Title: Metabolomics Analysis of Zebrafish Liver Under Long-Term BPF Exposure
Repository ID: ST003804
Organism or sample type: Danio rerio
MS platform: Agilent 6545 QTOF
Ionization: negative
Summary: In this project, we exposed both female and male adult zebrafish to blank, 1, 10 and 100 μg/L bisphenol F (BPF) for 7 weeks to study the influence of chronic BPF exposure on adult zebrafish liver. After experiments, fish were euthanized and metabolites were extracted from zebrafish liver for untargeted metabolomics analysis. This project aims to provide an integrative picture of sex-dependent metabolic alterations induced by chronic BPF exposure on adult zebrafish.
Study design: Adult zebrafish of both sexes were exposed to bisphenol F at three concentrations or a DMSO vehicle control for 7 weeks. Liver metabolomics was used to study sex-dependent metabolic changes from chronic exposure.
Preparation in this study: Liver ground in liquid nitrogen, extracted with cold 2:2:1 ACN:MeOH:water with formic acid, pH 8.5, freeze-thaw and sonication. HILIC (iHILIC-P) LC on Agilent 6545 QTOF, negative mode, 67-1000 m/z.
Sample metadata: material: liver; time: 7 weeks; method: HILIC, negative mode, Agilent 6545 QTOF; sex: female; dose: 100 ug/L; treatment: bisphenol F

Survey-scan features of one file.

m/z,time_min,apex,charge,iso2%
319.2,0.92,5.8e2,-,-
390.3,0.92,5.1e2,-,-
388.2,0.92,4.9e2,-,-
370.0,0.92,4.7e2,-,-
327.2,0.94,4.3e5,1,12
605.4,0.94,5.0e3,1,-
309.3,0.94,3.6e3,1,16
362.2,0.94,2.3e3,1,-
269.2,0.94,1.3e3,-,-
229.1,0.94,1.0e3,-,-
357.3,0.94,6.8e2,-,-
298.0,0.94,5.8e2,-,-
337.3,0.94,5.1e2,-,-
281.3,0.96,2.8e5,1,14
301.2,0.96,6.9e4,1,16
279.2,0.96,6.8e4,1,-
883.5,0.96,6.0e4,1,-
881.5,0.96,4.6e4,1,-
834.5,0.96,2.2e4,1,14
806.5,0.96,1.5e4,1,23
857.5,0.96,5.3e3,1,15
879.5,0.96,4.0e3,1,-
331.3,0.96,3.8e3,-,-
513.3,0.96,3.4e3,1,-
307.3,0.96,3.0e3,1,-
277.2,0.96,2.8e3,1,16
305.2,0.96,2.7e3,1,-
305.2,0.96,2.1e3,1,-
832.5,0.96,1.4e3,1,-
909.6,0.96,1.1e3,1,-
907.5,0.96,9.7e2,1,-
869.5,0.96,9.2e2,-,-
454.2,0.96,8.8e2,-,-
905.5,0.96,7.7e2,1,-
349.3,0.96,7.4e2,-,-
820.5,0.96,7.2e2,-,-
499.3,0.96,6.9e2,-,-
903.5,0.96,6.9e2,-,-
355.3,0.96,6.7e2,-,-
377.2,0.96,4.9e2,-,-
255.2,0.97,2.2e5,1,-
855.5,0.97,1.2e4,1,-
253.2,0.97,4.6e3,1,-
241.2,0.97,9.9e2,-,-
555.3,0.97,8.8e2,-,-
297.2,0.97,6.4e2,-,-
275.2,0.97,5.9e2,-,-
293.2,0.99,1.5e5,1,1
355.1,0.99,6.9e3,1,-
227.2,0.99,2.0e3,1,-
269.1,0.99,1.8e3,-,-
309.2,0.99,1.5e3,-,-
483.3,0.99,6.2e2,-,-
654.3,0.99,5.4e2,-,-
271.2,0.99,4.3e2,-,-
299.3,0.99,4.2e2,-,-
515.3,1.01,4.9e4,1,5
429.4,1.01,8.7e3,1,-
697.3,1.01,3.2e3,1,-
529.3,1.01,1.9e3,1,-
236.1,1.01,1.5e3,-,-
267.2,1.01,1.0e3,-,-
591.4,1.01,9.4e2,1,-
221.2,1.01,9.3e2,-,-
607.4,1.01,8.6e2,-,-
334.1,1.01,5.4e2,-,-
199.2,1.02,1.4e3,-,-
896.6,1.02,1.3e3,-,-
114.9,1.02,1.2e3,-,-
536.5,1.02,1.0e3,-,-
115.1,1.02,6.4e2,-,-
822.5,1.02,6.0e2,-,-
253.1,1.04,6.7e2,-,-
814.5,1.04,6.2e2,-,-
248.1,1.04,6.2e2,-,-
762.5,1.06,3.7e4,1,-
790.5,1.06,1.7e4,1,16
764.5,1.06,1.2e4,1,12
788.5,1.06,8.3e3,1,-
736.5,1.06,5.4e3,1,18
786.5,1.06,4.1e3,1,-
938.6,1.06,2.3e3,1,-
746.5,1.06,1.9e3,-,-
940.6,1.06,1.6e3,1,25
239.1,1.06,1.4e3,-,-
760.5,1.06,9.6e2,1,-
866.6,1.07,4.2e5,1,20
892.6,1.07,5.2e4,1,-
894.6,1.07,2.9e4,1,11
850.6,1.07,2.8e4,1,28
890.6,1.07,1.8e4,1,-
157.1,1.07,1.6e4,1,-
864.5,1.07,7.6e3,1,-
912.5,1.07,2.9e3,1,-
876.6,1.07,2.8e3,1,-
880.6,1.07,2.7e3,1,-
878.6,1.07,2.3e3,1,-
914.6,1.07,1.6e3,1,-
874.6,1.07,1.1e3,1,-
888.5,1.07,1.1e3,1,-
920.6,1.07,1.0e3,1,-
916.6,1.07,9.8e2,1,-
918.6,1.07,9.6e2,1,-
776.5,1.07,7.6e2,1,-
840.5,1.09,5.5e4,1,19
818.6,1.09,1.7e4,1,-
844.6,1.09,7.6e3,1,-
171.1,1.09,7.3e3,1,-
846.6,1.09,6.9e3,1,13
804.6,1.09,5.6e3,1,16
824.5,1.09,3.5e3,1,-
848.6,1.09,3.1e3,1,-
816.5,1.09,1.7e3,1,-
802.6,1.09,1.4e3,1,-
834.6,1.09,8.3e2,1,-
828.6,1.09,7.2e2,1,-
794.6,1.09,7.0e2,-,-
830.6,1.09,5.9e2,-,-
838.5,1.09,5.0e2,-,-
879.6,1.10,7.8e2,-,-
531.3,1.12,3.4e5,1,5
820.6,1.12,8.7e4,1,7
165.0,1.12,1.6e3,-,-
143.1,1.14,3.0e3,-,-
498.3,1.14,1.6e3,-,-
113.0,1.15,1.7e4,-,-
183.0,1.15,7.5e2,-,-
230.2,1.15,5.1e2,-,-
69.0,1.17,2.8e3,-,-
220.1,1.17,2.7e3,-,-
114.9,1.17,1.2e3,-,-
185.0,1.19,2.3e3,-,-
129.1,1.19,1.2e3,-,-
763.6,1.20,3.5e3,1,12
101.1,1.20,4.3e2,-,-
129.1,1.22,4.4e3,1,-
288.3,1.22,6.9e2,-,-
285.1,1.22,5.5e2,-,-
568.3,1.22,5.1e2,-,-
524.3,1.24,8.7e3,1,10
568.3,1.24,3.0e3,-,-
599.3,1.24,1.4e3,-,-
617.3,1.24,1.3e3,-,-
597.3,1.24,1.2e3,-,-
619.3,1.24,9.8e2,-,-
506.3,1.24,6.3e2,-,-
352.3,1.24,6.1e2,-,-
481.2,1.24,4.2e2,-,-
584.4,1.25,9.2e4,1,-
628.3,1.25,2.7e4,1,12
480.3,1.25,2.0e4,1,-
610.4,1.25,2.8e3,1,-
437.3,1.25,1.6e3,-,-
612.3,1.25,1.5e3,-,-
608.4,1.25,1.4e3,-,-
598.4,1.25,8.0e2,-,-
571.3,1.25,7.3e2,-,-
500.3,1.25,5.1e2,-,-
496.3,1.25,5.0e2,-,-
499.3,1.25,4.6e2,-,-
582.3,1.27,7.5e4,1,-
540.3,1.27,3.8e4,1,3
580.3,1.27,1.8e4,1,-
452.3,1.27,1.3e4,1,-
570.3,1.27,4.6e3,1,-
566.3,1.27,4.2e3,1,-
478.3,1.27,4.1e3,-,-
602.3,1.27,4.0e3,1,-
115.1,1.27,3.0e3,-,-
435.2,1.27,2.0e3,-,-
476.3,1.27,1.1e3,-,-
237.1,1.27,9.9e2,-,-
242.1,1.27,9.6e2,-,-
213.1,1.27,7.2e2,-,-
466.3,1.27,6.8e2,-,-
547.3,1.27,6.6e2,-,-
121.0,1.27,6.0e2,-,-
556.3,1.29,5.7e5,1,3
91.0,1.29,1.6e4,1,-
409.2,1.29,1.3e4,1,-
103.0,1.29,5.1e3,-,-
514.3,1.29,2.8e3,-,-
554.3,1.29,2.2e3,-,-
134.0,1.29,1.4e3,-,-
101.1,1.29,1.2e3,-,-
228.0,1.29,9.6e2,-,-
238.1,1.29,8.9e2,-,-
75.0,1.29,8.1e2,-,-
120.1,1.29,7.8e2,-,-
123.9,1.29,6.4e2,-,-
125.9,1.29,4.9e2,-,-
87.0,1.29,4.8e2,-,-
84.0,1.34,1.7e3,-,-
184.1,1.34,4.8e2,-,-
169.1,1.35,1.4e3,-,-
214.0,1.35,6.4e2,-,-
215.1,1.37,4.6e2,-,-
705.3,1.39,7.0e2,1,-
208.9,1.39,5.2e2,-,-
173.0,1.40,2.1e3,-,-
560.9,1.44,4.6e2,-,-
194.9,1.50,1.3e3,-,-
134.0,1.57,8.5e2,-,-
75.0,1.57,4.3e2,-,-
283.3,1.60,1.4e3,-,-
157.1,1.60,5.8e2,-,-
339.9,1.64,1.4e3,-,-
337.9,1.65,3.7e3,-,-
136.0,1.65,7.2e2,-,-
892.6,1.69,9.6e2,-,-
101.0,1.69,8.7e2,-,-
866.5,1.70,6.6e3,1,25
325.2,1.70,1.2e3,-,-
199.0,1.70,5.9e2,-,-
841.5,1.70,5.1e2,1,-
531.3,1.72,4.7e3,-,-
820.6,1.72,2.8e3,1,12
894.6,1.72,8.5e2,1,-
850.6,1.72,7.2e2,1,-
762.5,1.72,7.0e2,1,-
818.5,1.72,6.2e2,1,-
213.1,1.72,6.0e2,-,-
890.5,1.72,4.9e2,-,-
804.6,1.72,4.1e2,-,-
166.1,1.73,7.7e3,1,6
113.0,1.73,2.3e3,-,-
790.5,1.73,6.9e2,-,-
87.0,1.73,6.2e2,-,-
258.9,1.73,6.1e2,-,-
533.3,1.73,4.1e2,-,-
293.2,1.75,7.8e2,-,-
228.0,1.77,2.3e3,-,-
311.2,1.77,1.5e3,-,-
183.0,1.77,1.4e3,-,-
97.0,1.77,9.2e2,-,-
893.6,1.77,6.3e2,-,-
763.6,1.77,6.0e2,1,-
249.0,1.78,1.3e5,1,-
114.9,1.78,4.9e3,-,-
116.9,1.78,3.4e3,-,-
237.1,1.78,2.1e3,1,20
238.1,1.78,7.4e2,-,-
339.2,1.78,6.2e2,-,-
256.2,1.78,4.7e2,-,-
568.3,1.80,7.4e2,-,-
333.1,1.80,7.3e2,-,-
584.4,1.82,1.9e4,1,-
628.3,1.82,3.3e3,1,-
566.3,1.82,1.3e3,-,-
435.2,1.82,8.8e2,-,-
242.1,1.82,5.6e2,-,-
556.3,1.83,2.9e5,1,2
540.3,1.83,2.0e4,1,-
452.3,1.83,1.7e4,-,-
480.3,1.83,1.6e4,1,-
582.3,1.83,1.6e4,1,-
514.3,1.83,8.5e3,-,-
409.2,1.83,6.3e3,1,-
580.3,1.83,5.5e3,-,-
599.3,1.83,4.7e3,-,-
524.3,1.83,4.5e3,-,-
597.3,1.83,3.8e3,-,-
129.0,1.83,3.2e3,-,-
547.3,1.83,2.4e3,-,-
570.3,1.83,1.9e3,-,-
101.0,1.83,1.3e3,-,-
297.2,1.83,1.2e3,-,-
121.0,1.85,4.2e4,-,-
117.1,1.85,9.2e3,1,-
224.1,1.85,2.3e3,-,-
101.1,1.85,1.5e3,-,-
496.3,1.85,1.0e3,-,-
91.0,1.87,1.2e4,1,-
134.0,1.87,2.9e3,-,-
578.3,1.87,1.1e3,-,-
115.1,1.87,5.9e2,-,-
134.0,1.88,3.0e3,-,-
280.1,1.88,1.6e3,-,-
89.0,1.88,7.7e2,-,-
165.0,1.88,5.6e2,-,-
465.3,1.88,4.6e2,-,-
177.0,1.92,1.2e3,-,-
234.1,1.93,1.3e3,-,-
203.0,1.93,4.7e2,-,-
145.0,1.95,1.3e4,1,-
556.4,1.95,2.0e3,1,-
127.0,1.95,1.9e3,-,-
87.0,1.98,9.4e2,-,-
157.1,2.02,6.2e2,-,-
95.0,2.03,1.1e4,-,-
330.1,2.03,2.0e3,1,-
498.3,2.05,3.2e3,1,-
111.0,2.07,1.6e3,-,-
83.0,2.08,1.7e3,-,-
103.0,2.12,3.5e3,-,-
85.0,2.12,6.0e2,-,-
210.0,2.13,1.9e3,-,-
194.9,2.13,1.4e3,-,-
87.0,2.15,5.2e2,-,-
85.0,2.17,6.3e2,-,-
103.0,2.18,4.9e3,-,-
185.0,2.18,1.3e3,-,-
143.1,2.20,6.0e2,-,-
173.0,2.22,1.8e3,-,-
111.0,2.22,1.7e3,-,-
73.0,2.22,4.8e2,-,-
100.0,2.23,5.7e2,-,-
163.0,2.23,4.7e2,-,-
208.9,2.23,4.7e2,-,-
208.0,2.27,4.2e2,-,-
115.1,2.28,4.9e2,-,-
195.0,2.30,5.6e2,-,-
336.9,2.35,5.2e2,-,-
195.0,2.38,1.5e3,-,-
405.1,2.43,2.3e3,1,-
220.1,2.45,6.9e2,-,-
115.1,2.46,5.6e2,-,-
468.1,2.48,4.9e2,-,-
147.0,2.50,8.9e2,-,-
273.1,2.50,5.9e2,-,-
104.0,2.51,1.8e3,-,-
236.0,2.51,1.1e3,-,-
157.1,2.51,6.2e2,-,-
143.1,2.58,4.1e2,-,-
187.0,2.61,6.2e2,-,-
75.0,2.66,6.7e2,-,-
101.0,2.66,4.7e2,-,-
117.0,2.68,1.7e3,-,-
221.0,2.70,2.3e3,-,-
263.0,2.71,7.9e2,-,-
93.0,2.71,5.0e2,-,-
340.0,2.71,4.2e2,-,-
166.0,2.75,7.0e3,1,6
166.1,2.78,2.7e3,-,-
325.2,2.80,4.8e2,-,-
134.0,2.81,4.4e3,1,-
266.1,2.81,6.1e2,-,-
87.0,2.83,5.3e2,-,-
196.0,2.88,5.1e3,-,-
173.0,2.90,9.8e2,-,-
91.0,2.93,8.1e2,-,-
115.1,2.93,6.6e2,-,-
210.0,2.95,8.3e3,1,5
336.9,2.95,4.2e2,-,-
196.0,2.96,6.0e3,-,-
143.1,2.96,6.1e2,-,-
89.0,3.01,1.2e4,-,-
103.0,3.01,8.8e2,-,-
87.0,3.04,4.6e2,-,-
143.1,3.08,4.8e2,-,-
171.0,3.09,4.9e2,-,-
89.0,3.11,1.3e4,1,-
375.1,3.11,6.9e3,1,-
549.1,3.11,5.1e2,-,-
218.1,3.13,5.1e3,-,-
157.1,3.13,6.2e2,-,-
243.1,3.13,4.6e2,-,-
111.0,3.16,2.1e3,-,-
204.0,3.19,5.6e2,-,-
219.1,3.19,5.2e2,-,-
145.0,3.21,2.0e3,-,-
143.1,3.21,5.7e2,-,-
177.0,3.24,2.2e3,-,-
127.0,3.24,9.8e2,-,-
293.2,3.24,4.4e2,-,-
160.1,3.26,1.5e3,-,-
73.0,3.28,1.1e3,-,-
169.0,3.33,2.6e3,-,-
143.1,3.41,5.0e2,-,-
157.1,3.43,5.1e2,-,-
89.0,3.44,2.4e3,-,-
152.0,3.59,5.6e4,1,3
326.0,3.62,1.7e3,-,-
149.0,3.76,1.1e3,-,-
344.0,3.79,2.2e3,1,-
89.0,3.79,4.5e2,-,-
229.0,3.82,6.0e2,-,-
111.0,3.82,5.0e2,-,-
227.0,3.84,1.5e3,-,-
99.0,3.84,1.3e3,-,-
85.0,3.84,4.9e2,-,-
254.0,3.86,7.0e2,-,-
129.0,3.87,2.1e3,-,-
164.1,3.87,1.9e3,-,-
173.0,3.89,1.3e3,-,-
317.0,3.89,1.2e3,-,-
147.0,3.91,4.6e2,-,-
283.3,3.97,6.0e2,-,-
178.1,4.04,1.6e4,1,-
116.1,4.04,6.6e3,1,-
162.1,4.04,2.6e3,-,-
169.1,4.04,1.1e3,-,-
134.1,4.04,5.3e2,-,-
384.2,4.09,8.6e2,-,-
135.0,4.11,5.0e3,-,-
126.0,4.11,5.3e2,-,-
267.1,4.12,7.3e3,1,-
130.1,4.14,1.1e4,1,-
242.1,4.14,5.7e2,-,-
160.1,4.16,2.3e3,-,-
